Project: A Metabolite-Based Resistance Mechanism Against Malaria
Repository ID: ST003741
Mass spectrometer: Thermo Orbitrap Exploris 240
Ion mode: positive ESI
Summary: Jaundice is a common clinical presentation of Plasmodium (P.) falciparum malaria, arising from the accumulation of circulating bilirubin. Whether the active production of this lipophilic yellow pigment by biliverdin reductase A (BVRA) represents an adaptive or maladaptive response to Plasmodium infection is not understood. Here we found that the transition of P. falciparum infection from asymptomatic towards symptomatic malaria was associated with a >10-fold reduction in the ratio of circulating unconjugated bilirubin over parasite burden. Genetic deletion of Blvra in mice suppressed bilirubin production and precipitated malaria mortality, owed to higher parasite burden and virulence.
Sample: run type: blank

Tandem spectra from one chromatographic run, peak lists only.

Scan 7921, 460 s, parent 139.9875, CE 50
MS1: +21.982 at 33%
63.1164 (23), 116.9722 (100)

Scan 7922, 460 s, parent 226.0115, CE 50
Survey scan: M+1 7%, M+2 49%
78.9563 (91), 102.3789 (91), 106.8125 (100)

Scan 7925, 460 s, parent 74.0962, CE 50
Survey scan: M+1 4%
46.0650 (10), 74.0963 (100)

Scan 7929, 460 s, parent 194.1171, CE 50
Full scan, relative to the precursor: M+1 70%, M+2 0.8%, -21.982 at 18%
58.0652 (29), 107.0491 (16), 135.0438 (100), 138.0275 (7), 194.1175 (55)

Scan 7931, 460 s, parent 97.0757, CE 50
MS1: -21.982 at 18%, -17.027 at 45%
41.7906 (11), 42.4318 (10), 48.0943 (13), 52.1210 (10), 91.9257 (10), 97.0757 (100)

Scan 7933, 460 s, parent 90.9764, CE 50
43.4164 (96), 44.7784 (99), 49.0473 (99), 52.1156 (100)

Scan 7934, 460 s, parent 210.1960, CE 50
85.0424 (88), 133.1001 (100), 152.1051 (87), 166.8637 (83)

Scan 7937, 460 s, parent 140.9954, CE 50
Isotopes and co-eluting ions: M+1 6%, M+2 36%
54.3999 (72), 58.9327 (62), 69.0566 (66), 69.6939 (58), 72.6319 (68), 115.3901 (57), 117.9699 (100)

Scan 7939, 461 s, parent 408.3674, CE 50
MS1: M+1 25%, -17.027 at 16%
60.3174 (91), 65.0395 (87), 94.4011 (100), 95.3601 (85), 116.5474 (81)

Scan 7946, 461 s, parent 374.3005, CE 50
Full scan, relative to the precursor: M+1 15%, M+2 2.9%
75.9021 (95), 85.9501 (94), 121.0635 (100)

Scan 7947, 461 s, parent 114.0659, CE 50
44.0493 (100), 51.9007 (17), 65.9524 (19), 72.0809 (24), 114.0664 (82)

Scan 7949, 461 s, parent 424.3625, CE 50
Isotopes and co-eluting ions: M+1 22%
56.1430 (83), 190.9549 (71), 228.4364 (100), 281.4231 (81)

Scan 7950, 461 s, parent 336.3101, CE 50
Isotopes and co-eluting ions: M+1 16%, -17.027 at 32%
70.8612 (83), 72.9524 (99), 133.9683 (84), 135.5047 (85), 174.8681 (100)

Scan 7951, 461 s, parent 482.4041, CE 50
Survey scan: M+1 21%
90.0569 (100), 92.6942 (90), 110.4320 (100)

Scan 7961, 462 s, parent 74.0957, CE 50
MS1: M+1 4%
46.0650 (11), 74.0963 (100)

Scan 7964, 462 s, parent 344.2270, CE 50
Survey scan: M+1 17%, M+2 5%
78.8872 (94), 95.9377 (100), 116.9697 (83), 161.1083 (91)

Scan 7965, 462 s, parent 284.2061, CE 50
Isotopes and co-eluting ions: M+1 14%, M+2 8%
57.4055 (100), 63.0596 (94), 72.8013 (79), 97.1623 (88), 103.0638 (75)

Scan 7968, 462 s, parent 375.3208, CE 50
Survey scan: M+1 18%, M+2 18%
67.8773 (88), 84.1479 (95), 98.5225 (82), 122.7568 (90), 127.1617 (92), 140.2440 (100), 237.0534 (99)

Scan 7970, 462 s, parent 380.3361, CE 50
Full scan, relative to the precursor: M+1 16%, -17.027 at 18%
161.0769 (90), 194.0116 (100), 223.1214 (93), 303.7870 (89)

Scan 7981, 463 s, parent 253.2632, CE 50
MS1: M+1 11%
53.2365 (24), 60.3136 (30), 64.4961 (26), 74.3865 (26), 77.6846 (24), 85.5839 (22), 253.2643 (100)

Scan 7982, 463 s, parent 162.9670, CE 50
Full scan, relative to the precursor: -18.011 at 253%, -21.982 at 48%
45.4592 (94), 58.7584 (92), 71.8495 (100), 116.7071 (98)

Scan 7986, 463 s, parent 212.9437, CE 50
55.0064 (100), 71.4131 (92), 110.1481 (82)

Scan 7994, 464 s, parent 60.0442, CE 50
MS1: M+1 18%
42.0337 (2), 43.0177 (36), 60.0443 (100)

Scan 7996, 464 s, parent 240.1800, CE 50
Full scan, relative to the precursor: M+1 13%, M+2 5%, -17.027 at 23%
52.0379 (93), 92.0252 (99), 147.0546 (98), 216.0731 (100)

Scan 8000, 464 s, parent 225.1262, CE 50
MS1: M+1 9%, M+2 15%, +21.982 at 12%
57.9805 (91), 77.8000 (100), 87.1899 (90), 105.2086 (84)

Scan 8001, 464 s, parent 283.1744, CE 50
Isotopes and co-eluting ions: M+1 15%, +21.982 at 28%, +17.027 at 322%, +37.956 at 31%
50.2058 (79), 52.6513 (80), 56.5777 (93), 73.8739 (85), 89.0599 (100), 93.4007 (97)

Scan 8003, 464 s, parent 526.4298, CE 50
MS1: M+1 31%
98.4906 (95), 103.4175 (95), 273.2545 (100)

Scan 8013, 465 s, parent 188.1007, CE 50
42.6851 (94), 66.1313 (100), 79.3883 (82)

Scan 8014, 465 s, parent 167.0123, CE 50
84.9596 (100), 158.7951 (40)

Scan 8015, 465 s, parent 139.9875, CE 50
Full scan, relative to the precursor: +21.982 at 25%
47.1523 (26), 57.9348 (48), 81.5090 (23), 116.9723 (100)

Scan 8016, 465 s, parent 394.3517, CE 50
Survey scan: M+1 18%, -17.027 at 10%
81.4588 (79), 125.5251 (89), 163.2088 (100), 203.2373 (88), 224.8315 (85)

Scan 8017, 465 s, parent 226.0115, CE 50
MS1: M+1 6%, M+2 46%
56.8043 (84), 66.8585 (98), 73.6994 (100), 94.6340 (100)

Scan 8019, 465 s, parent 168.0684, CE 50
40.2793 (59), 40.6034 (76), 46.4280 (85), 47.6816 (59), 53.6303 (59), 57.7497 (65), 92.3696 (63), 95.5299 (60), 168.0679 (100)

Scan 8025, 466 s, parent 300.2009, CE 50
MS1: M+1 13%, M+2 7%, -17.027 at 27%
59.6701 (100), 81.7411 (94), 142.5260 (87)

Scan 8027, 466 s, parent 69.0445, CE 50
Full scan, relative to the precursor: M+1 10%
42.4586 (13), 54.5180 (12), 69.0445 (100)

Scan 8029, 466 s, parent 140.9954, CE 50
90.6482 (51), 108.0659 (55), 117.9700 (100)

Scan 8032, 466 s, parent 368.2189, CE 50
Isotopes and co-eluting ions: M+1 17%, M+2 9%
52.9093 (100), 78.0585 (78), 97.7258 (91), 125.7294 (95), 140.7845 (81), 236.8630 (88)

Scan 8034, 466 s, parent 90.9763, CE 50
217.6293 (92), 228.4175 (100), 245.8783 (98)

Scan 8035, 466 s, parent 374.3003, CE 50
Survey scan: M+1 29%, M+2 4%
67.6740 (97), 70.2275 (100), 79.8477 (93)

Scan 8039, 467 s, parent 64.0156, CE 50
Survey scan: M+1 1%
40.7783 (100)

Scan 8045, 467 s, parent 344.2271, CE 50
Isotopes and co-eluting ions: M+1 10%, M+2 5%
89.1618 (84), 100.5172 (83), 110.5737 (84), 114.6385 (88), 130.4798 (84), 130.9031 (80), 197.9087 (90), 222.1357 (100)

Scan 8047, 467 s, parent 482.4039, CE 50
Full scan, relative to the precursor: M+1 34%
100.8505 (86), 110.9513 (97), 135.4739 (100), 150.1234 (83), 195.3305 (90)

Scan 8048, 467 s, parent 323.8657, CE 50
54.3160 (100), 193.6857 (93)

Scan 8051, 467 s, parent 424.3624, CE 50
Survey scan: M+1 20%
66.4339 (97), 100.6117 (90), 107.8064 (88), 197.5076 (100), 254.0609 (90)

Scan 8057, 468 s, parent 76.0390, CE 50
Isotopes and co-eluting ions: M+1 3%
42.7997 (90), 53.2383 (72), 57.9754 (64), 65.8243 (76), 76.0395 (100)

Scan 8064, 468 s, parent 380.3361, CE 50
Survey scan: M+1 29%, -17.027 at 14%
52.0958 (100), 67.0745 (91), 85.7751 (82), 99.2081 (86), 192.4279 (86)

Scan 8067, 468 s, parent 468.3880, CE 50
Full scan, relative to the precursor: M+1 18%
57.0957 (93), 168.1109 (92), 204.9971 (100), 399.9011 (97)

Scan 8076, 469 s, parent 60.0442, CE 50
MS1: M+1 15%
42.0337 (2), 43.0177 (35), 60.0443 (100)

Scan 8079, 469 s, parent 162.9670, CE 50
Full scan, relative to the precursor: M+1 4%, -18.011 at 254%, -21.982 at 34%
45.9006 (85), 60.6716 (88), 91.6839 (100)

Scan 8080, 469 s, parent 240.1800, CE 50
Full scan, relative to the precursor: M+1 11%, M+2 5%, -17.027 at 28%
53.0477 (87), 110.6314 (84), 119.2073 (98), 155.3737 (100), 189.5798 (99), 228.4327 (92)

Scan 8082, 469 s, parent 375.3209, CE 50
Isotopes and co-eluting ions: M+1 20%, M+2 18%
54.2926 (84), 80.6257 (98), 80.6450 (100), 105.4697 (91), 148.6419 (89), 238.6691 (93), 322.5724 (94)

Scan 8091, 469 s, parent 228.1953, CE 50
228.2669 (100)

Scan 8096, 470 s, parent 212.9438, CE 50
59.1702 (87), 67.5330 (100), 100.3179 (97), 192.2805 (92), 192.4722 (87)

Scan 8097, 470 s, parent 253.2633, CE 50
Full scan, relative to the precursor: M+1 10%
50.0625 (43), 125.7468 (48), 193.1116 (39), 253.2639 (100)

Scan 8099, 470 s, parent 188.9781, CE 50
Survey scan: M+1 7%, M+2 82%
91.5133 (96), 110.7470 (97), 161.1454 (100)

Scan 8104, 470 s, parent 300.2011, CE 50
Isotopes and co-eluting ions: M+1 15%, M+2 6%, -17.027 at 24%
58.0308 (92), 101.0878 (96), 237.7672 (100), 237.7993 (95)

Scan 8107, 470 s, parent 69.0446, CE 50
42.1608 (8), 43.2622 (10), 43.4677 (8), 44.8435 (9), 49.2547 (8), 49.6119 (8), 50.7202 (9), 55.5526 (8), 60.4090 (11), 62.3813 (8), 65.4288 (9), 66.3216 (9), 67.4044 (8), 69.0447 (100)

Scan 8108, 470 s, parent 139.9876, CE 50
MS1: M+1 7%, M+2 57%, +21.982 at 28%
57.9348 (66), 65.0319 (56), 80.0914 (45), 116.9722 (100), 139.9878 (48)

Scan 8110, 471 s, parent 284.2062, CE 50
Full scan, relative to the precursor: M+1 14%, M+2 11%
55.7158 (76), 59.9484 (91), 65.7333 (100), 92.5976 (90), 120.0323 (81), 126.7031 (80), 142.0790 (85)

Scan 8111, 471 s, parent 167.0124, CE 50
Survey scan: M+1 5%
81.9025 (57), 84.9596 (100), 123.1128 (47)

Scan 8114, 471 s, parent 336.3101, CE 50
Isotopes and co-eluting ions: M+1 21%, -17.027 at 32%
63.8273 (90), 85.8607 (87), 94.9976 (89), 125.8140 (100), 140.5907 (95)

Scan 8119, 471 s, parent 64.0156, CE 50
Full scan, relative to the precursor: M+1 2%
46.8744 (99), 53.1002 (100)

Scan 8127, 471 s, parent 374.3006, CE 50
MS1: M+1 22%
52.1583 (91), 71.6548 (96), 75.0303 (89), 143.6611 (86), 150.6417 (100), 168.1654 (82)

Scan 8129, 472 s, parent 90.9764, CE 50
48.0029 (82), 53.1615 (80), 78.2889 (100)

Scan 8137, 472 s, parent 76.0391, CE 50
42.1661 (85), 55.9314 (90), 72.7590 (100)

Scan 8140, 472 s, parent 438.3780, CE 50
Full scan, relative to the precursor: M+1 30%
57.0699 (91), 82.5839 (86), 89.0600 (100), 361.3531 (97)

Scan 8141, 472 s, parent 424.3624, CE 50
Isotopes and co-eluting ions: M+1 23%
68.7189 (100), 76.2353 (98), 97.6376 (98), 127.6053 (84), 158.5328 (85), 201.8189 (97), 264.6694 (92), 368.4907 (99)

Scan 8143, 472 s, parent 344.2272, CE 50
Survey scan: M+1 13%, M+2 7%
54.3950 (83), 80.5390 (92), 89.0596 (100), 107.1446 (100), 164.7834 (91)

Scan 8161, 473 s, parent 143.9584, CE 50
57.2078 (35), 61.3851 (32), 72.0806 (100), 128.1606 (37)

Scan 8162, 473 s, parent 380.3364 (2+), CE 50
93.9785 (100), 95.4057 (94), 110.1483 (90), 248.4426 (89), 331.2072 (91)

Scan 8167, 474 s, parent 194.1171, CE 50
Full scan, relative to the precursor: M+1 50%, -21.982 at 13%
44.9308 (7), 58.0652 (36), 107.0488 (30), 135.0440 (100), 194.1176 (53)

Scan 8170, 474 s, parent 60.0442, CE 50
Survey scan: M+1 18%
42.0337 (3), 43.0178 (37), 60.0443 (100)

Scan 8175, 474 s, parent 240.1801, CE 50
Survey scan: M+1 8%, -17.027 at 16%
76.3712 (78), 78.9275 (80), 79.9490 (73), 83.9191 (100), 97.1898 (81), 104.6546 (90), 130.7186 (93)

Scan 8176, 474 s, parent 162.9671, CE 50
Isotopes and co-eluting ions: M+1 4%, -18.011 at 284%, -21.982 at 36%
48.1423 (100), 109.6064 (99)

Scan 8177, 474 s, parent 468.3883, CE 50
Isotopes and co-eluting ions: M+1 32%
72.9633 (91), 130.8443 (94), 422.4608 (100)

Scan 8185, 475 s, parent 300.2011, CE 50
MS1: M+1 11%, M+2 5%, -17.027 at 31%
98.6776 (89), 110.5742 (98), 209.8636 (99), 237.5254 (100)

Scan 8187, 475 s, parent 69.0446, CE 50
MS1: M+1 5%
44.7018 (11), 69.0446 (100)

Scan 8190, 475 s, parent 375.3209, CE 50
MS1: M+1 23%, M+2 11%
66.8522 (84), 87.9054 (91), 94.4911 (100), 192.8992 (84), 216.5736 (84), 234.6521 (83), 237.8198 (83)

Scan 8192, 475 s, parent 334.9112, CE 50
50.9144 (100), 77.0322 (85), 97.0631 (95), 266.8279 (80)

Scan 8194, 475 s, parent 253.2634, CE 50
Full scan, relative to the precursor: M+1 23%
54.0537 (30), 108.9264 (26), 111.0289 (29), 123.9330 (28), 162.0970 (32), 208.2454 (25), 253.2639 (100)

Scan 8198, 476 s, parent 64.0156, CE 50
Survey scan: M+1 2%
48.8307 (100)

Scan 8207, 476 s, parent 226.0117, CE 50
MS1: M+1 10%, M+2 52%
51.5390 (96), 55.8364 (89), 85.4802 (90), 97.5128 (94), 167.9169 (99), 189.7871 (100), 191.5999 (84)

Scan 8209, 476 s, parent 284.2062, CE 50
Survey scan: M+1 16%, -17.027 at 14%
57.1734 (92), 121.4132 (100), 163.1326 (99), 198.6483 (98), 228.1965 (96)

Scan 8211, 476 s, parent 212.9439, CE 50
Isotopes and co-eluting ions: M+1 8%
48.1230 (84), 49.3449 (100), 102.1618 (89), 143.5233 (85), 149.8629 (90), 205.2582 (85)

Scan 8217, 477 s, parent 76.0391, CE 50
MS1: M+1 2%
46.7003 (52), 76.0395 (100)

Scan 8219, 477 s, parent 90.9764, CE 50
47.0388 (79), 73.0839 (100), 79.2146 (85)

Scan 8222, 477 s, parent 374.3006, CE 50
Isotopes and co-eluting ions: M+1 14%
76.7145 (85), 78.1098 (86), 78.7267 (84), 83.8542 (100)

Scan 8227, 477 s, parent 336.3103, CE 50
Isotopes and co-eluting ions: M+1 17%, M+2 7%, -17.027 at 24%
59.9305 (100), 95.3173 (86)

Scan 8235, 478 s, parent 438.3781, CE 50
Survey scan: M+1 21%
87.2528 (71), 129.0126 (84), 154.9156 (75), 157.3874 (100), 245.0838 (69), 251.6660 (90)

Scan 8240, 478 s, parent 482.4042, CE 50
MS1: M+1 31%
66.0820 (92), 94.0053 (92), 309.1224 (85), 339.9517 (100), 470.7363 (92)

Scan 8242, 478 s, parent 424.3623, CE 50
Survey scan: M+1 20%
50.6245 (84), 54.3331 (88), 58.1547 (89), 70.8681 (100), 79.9025 (98), 90.6482 (87), 98.0992 (83), 143.0296 (88), 146.2787 (93)
